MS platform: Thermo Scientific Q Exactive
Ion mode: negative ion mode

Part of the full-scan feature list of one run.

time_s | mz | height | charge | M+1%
608 | 225.795 | 1.4e5 | - | -
608 | 226.801 | 1.2e5 | - | -
608 | 264.032 | 1.1e5 | - | -
608 | 274.096 | 9.7e4 | - | -
608 | 135.050 | 8.9e4 | - | -
608 | 122.024 | 8.3e4 | - | -
608 | 136.991 | 7.9e4 | - | -
608 | 101.981 | 5.0e4 | - | -
610 | 221.800 | 3.0e5 | - | -
610 | 148.906 | 2.4e5 | - | -
610 | 103.956 | 1.4e5 | - | -
610 | 252.083 | 1.1e5 | - | -
610 | 216.830 | 1.1e5 | - | -
610 | 180.041 | 7.6e4 | - | -
610 | 76.012 | 4.6e4 | - | -
611 | 131.137 | 3.1e5 | - | -
611 | 77.015 | 1.8e5 | - | -
611 | 88.004 | 1.1e5 | - | -
611 | 123.946 | 1.0e5 | - | -
611 | 112.040 | 5.5e4 | - | -
611 | 124.984 | 4.7e4 | - | -
611 | 156.964 | 4.6e4 | - | -
612 | 86.025 | 7.4e4 | - | -
612 | 225.169 | 5.0e4 | - | -
612 | 171.957 | 4.7e4 | - | -
614 | 108.937 | 8.1e4 | - | -
614 | 142.051 | 7.3e4 | - | -
614 | 134.024 | 5.4e4 | - | -
614 | 122.024 | 5.3e4 | - | -
614 | 173.957 | 4.5e4 | - | -
615 | 128.072 | 3.1e5 | 1 | 9
615 | 148.906 | 2.2e5 | - | -
615 | 168.914 | 4.5e4 | - | -
615 | 153.922 | 4.4e4 | - | -
616 | 286.078 | 7.1e4 | - | -
616 | 145.050 | 4.9e4 | - | -
616 | 128.045 | 4.4e4 | - | -
616 | 198.052 | 4.4e4 | - | -
618 | 199.055 | 3.7e5 | - | -
618 | 213.015 | 4.4e4 | - | -
619 | 175.984 | 3.7e5 | - | -
619 | 158.939 | 1.2e5 | - | -
619 | 244.031 | 1.1e5 | - | -
619 | 301.120 | 7.6e4 | - | -
619 | 335.095 | 5.6e4 | - | -
619 | 144.030 | 5.4e4 | - | -
619 | 125.945 | 4.5e4 | - | -
621 | 222.011 | 1.9e5 | - | -
621 | 319.076 | 9.2e4 | - | -
621 | 205.867 | 8.3e4 | - | -
621 | 207.999 | 6.2e4 | - | -
621 | 377.106 | 5.5e4 | - | -
621 | 329.994 | 4.5e4 | - | -
621 | 135.956 | 4.4e4 | - | -
621 | 158.061 | 4.1e4 | - | -
622 | 149.043 | 1.9e5 | - | -
622 | 264.022 | 1.6e5 | - | -
622 | 100.040 | 1.6e5 | - | -
622 | 290.055 | 1.2e5 | - | -
622 | 216.901 | 9.6e4 | - | -
622 | 131.994 | 6.3e4 | - | -
622 | 232.026 | 4.8e4 | - | -
622 | 324.005 | 4.6e4 | - | -
622 | 281.988 | 4.1e4 | - | -
624 | 306.033 | 3.0e5 | 1 | 10
625 | 148.100 | 2.4e5 | - | -
625 | 123.989 | 7.3e4 | - | -
625 | 239.978 | 7.3e4 | - | -
625 | 388.036 | 5.3e4 | - | -
625 | 353.052 | 4.9e4 | - | -
625 | 122.024 | 4.6e4 | - | -
628 | 147.986 | 2.3e5 | - | -
629 | 90.971 | 2.1e5 | - | -
631 | 148.906 | 1.3e5 | - | -
631 | 181.009 | 9.2e4 | - | -
634 | 206.002 | 1.7e5 | - | -
635 | 130.134 | 2.4e5 | - | -
635 | 148.101 | 1.6e5 | - | -
635 | 135.894 | 8.6e4 | - | -
635 | 270.039 | 5.3e4 | - | -
635 | 204.970 | 4.3e4 | - | -
637 | 332.144 | 3.2e5 | 1 | 8
637 | 130.040 | 2.0e5 | - | -
637 | 233.021 | 1.4e5 | - | -
637 | 188.036 | 8.2e4 | - | -
638 | 136.891 | 2.1e5 | - | -
642 | 130.134 | 8.2e4 | - | -
644 | 141.070 | 1.0e5 | - | -
645 | 346.025 | 6.9e4 | - | -
645 | 176.983 | 4.4e4 | - | -
647 | 141.069 | 7.1e4 | - | -
648 | 216.902 | 1.2e5 | - | -
650 | 140.964 | 1.1e5 | - | -
651 | 143.991 | 9.0e4 | - | -
651 | 381.009 | 5.6e4 | - | -
653 | 219.977 | 5.4e4 | - | -
656 | 256.995 | 2.0e5 | - | -
656 | 338.998 | 4.3e4 | - | -
656 | 322.967 | 4.0e4 | - | -
657 | 141.070 | 1.1e5 | - | -
